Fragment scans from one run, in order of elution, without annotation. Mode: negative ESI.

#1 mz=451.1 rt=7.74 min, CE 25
{"mz_values": [407.0], "intensity_values": [100]}

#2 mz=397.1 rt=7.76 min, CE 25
{"mz_values": [353.1, 379.1], "intensity_values": [100, 72]}

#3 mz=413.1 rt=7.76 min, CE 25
{"mz_values": [369.1, 395.0], "intensity_values": [87, 100]}

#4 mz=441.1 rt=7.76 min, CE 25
{"mz_values": [397.2, 423.0], "intensity_values": [79, 100]}

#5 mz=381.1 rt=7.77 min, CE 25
{"mz_values": [337.0], "intensity_values": [100]}

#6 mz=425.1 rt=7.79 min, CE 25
{"mz_values": [381.0, 407.0], "intensity_values": [100, 69]}

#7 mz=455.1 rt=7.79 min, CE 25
{"mz_values": [411.1, 437.1], "intensity_values": [100, 97]}

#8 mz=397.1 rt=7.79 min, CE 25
{"mz_values": [355.1, 381.0], "intensity_values": [85, 100]}

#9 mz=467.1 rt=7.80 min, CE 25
{"mz_values": [423.1, 449.0], "intensity_values": [100, 76]}

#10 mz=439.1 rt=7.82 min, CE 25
{"mz_values": [395.1, 421.1], "intensity_values": [100, 79]}

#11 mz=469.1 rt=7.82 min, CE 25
{"mz_values": [425.1, 451.1], "intensity_values": [99, 100]}

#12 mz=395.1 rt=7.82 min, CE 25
{"mz_values": [351.1], "intensity_values": [100]}

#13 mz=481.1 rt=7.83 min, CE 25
{"mz_values": [437.1, 463.2], "intensity_values": [100, 86]}

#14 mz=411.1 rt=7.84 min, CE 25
{"mz_values": [367.1, 393.1], "intensity_values": [100, 80]}

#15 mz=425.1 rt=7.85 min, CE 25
{"mz_values": [383.1, 409.0], "intensity_values": [90, 100]}

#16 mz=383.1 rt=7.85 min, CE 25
{"mz_values": [339.0], "intensity_values": [100]}

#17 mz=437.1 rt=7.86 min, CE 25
{"mz_values": [393.0], "intensity_values": [100]}

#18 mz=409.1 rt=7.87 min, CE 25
{"mz_values": [365.1], "intensity_values": [100]}

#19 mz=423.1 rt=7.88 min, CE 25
{"mz_values": [379.1, 405.0], "intensity_values": [100, 69]}

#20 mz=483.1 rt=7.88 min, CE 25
{"mz_values": [465.1], "intensity_values": [100]}

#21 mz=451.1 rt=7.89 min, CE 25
{"mz_values": [407.0], "intensity_values": [100]}

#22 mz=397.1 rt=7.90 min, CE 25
{"mz_values": [353.1, 379.1], "intensity_values": [100, 69]}

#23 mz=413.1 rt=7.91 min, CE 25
{"mz_values": [369.1, 395.0], "intensity_values": [95, 100]}

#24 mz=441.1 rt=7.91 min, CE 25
{"mz_values": [397.0, 423.0], "intensity_values": [100, 87]}

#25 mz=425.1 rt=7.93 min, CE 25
{"mz_values": [381.1, 407.0], "intensity_values": [100, 77]}

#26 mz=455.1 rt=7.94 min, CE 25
{"mz_values": [411.1, 437.0], "intensity_values": [92, 100]}

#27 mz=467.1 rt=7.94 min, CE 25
{"mz_values": [423.1, 449.1], "intensity_values": [100, 88]}

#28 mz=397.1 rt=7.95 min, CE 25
{"mz_values": [355.1, 381.0], "intensity_values": [100, 80]}

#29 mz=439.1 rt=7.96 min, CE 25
{"mz_values": [395.0, 421.1], "intensity_values": [100, 80]}

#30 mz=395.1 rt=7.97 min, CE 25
{"mz_values": [351.0], "intensity_values": [100]}

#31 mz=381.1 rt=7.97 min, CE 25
{"mz_values": [337.0], "intensity_values": [100]}

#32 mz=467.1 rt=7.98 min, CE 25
{"mz_values": [425.1, 451.1], "intensity_values": [97, 100]}

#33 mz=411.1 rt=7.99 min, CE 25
{"mz_values": [367.1, 393.0], "intensity_values": [100, 62]}

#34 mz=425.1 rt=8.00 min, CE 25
{"mz_values": [383.1, 409.0], "intensity_values": [90, 100]}

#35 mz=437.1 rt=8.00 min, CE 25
{"mz_values": [393.1], "intensity_values": [100]}

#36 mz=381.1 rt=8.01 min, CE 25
{"mz_values": [339.1, 365.0], "intensity_values": [100, 80]}

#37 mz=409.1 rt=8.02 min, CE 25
{"mz_values": [365.0], "intensity_values": [100]}

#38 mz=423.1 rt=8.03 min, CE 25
{"mz_values": [379.0], "intensity_values": [100]}

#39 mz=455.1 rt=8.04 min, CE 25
{"mz_values": [439.0], "intensity_values": [100]}

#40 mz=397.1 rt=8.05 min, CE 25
{"mz_values": [353.0, 379.1], "intensity_values": [100, 79]}

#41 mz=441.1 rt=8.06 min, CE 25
{"mz_values": [397.1, 423.0], "intensity_values": [100, 93]}

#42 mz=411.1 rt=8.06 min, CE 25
{"mz_values": [369.0, 395.1], "intensity_values": [86, 100]}

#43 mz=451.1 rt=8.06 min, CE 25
{"mz_values": [407.1], "intensity_values": [100]}

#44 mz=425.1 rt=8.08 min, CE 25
{"mz_values": [381.1, 407.0], "intensity_values": [100, 91]}

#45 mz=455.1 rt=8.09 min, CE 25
{"mz_values": [411.0, 437.1], "intensity_values": [100, 86]}

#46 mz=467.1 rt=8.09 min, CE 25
{"mz_values": [423.0, 449.1], "intensity_values": [100, 86]}

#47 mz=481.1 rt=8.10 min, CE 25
{"mz_values": [437.1], "intensity_values": [100]}

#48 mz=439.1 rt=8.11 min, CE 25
{"mz_values": [395.1, 421.0], "intensity_values": [100, 94]}

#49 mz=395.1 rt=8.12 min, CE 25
{"mz_values": [351.1], "intensity_values": [100]}

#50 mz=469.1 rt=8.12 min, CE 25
{"mz_values": [425.1, 451.0], "intensity_values": [97, 100]}

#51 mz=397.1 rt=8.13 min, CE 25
{"mz_values": [355.1, 381.0], "intensity_values": [100, 94]}

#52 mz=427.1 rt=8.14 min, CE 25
{"mz_values": [383.0, 409.0], "intensity_values": [98, 100]}

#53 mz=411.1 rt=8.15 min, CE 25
{"mz_values": [367.1, 393.0], "intensity_values": [100, 83]}

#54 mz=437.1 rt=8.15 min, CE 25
{"mz_values": [393.1, 419.1], "intensity_values": [100, 75]}

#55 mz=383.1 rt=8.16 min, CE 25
{"mz_values": [339.1, 365.0], "intensity_values": [100, 66]}

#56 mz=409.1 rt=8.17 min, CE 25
{"mz_values": [365.0], "intensity_values": [100]}

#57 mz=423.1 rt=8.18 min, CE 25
{"mz_values": [379.0, 405.0], "intensity_values": [100, 69]}

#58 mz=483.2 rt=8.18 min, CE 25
{"mz_values": [465.0], "intensity_values": [100]}

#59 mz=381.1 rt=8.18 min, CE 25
{"mz_values": [337.0, 363.1], "intensity_values": [100, 57]}

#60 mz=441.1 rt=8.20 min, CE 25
{"mz_values": [397.0, 423.1], "intensity_values": [95, 100]}

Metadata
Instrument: LTQ FT Ultra
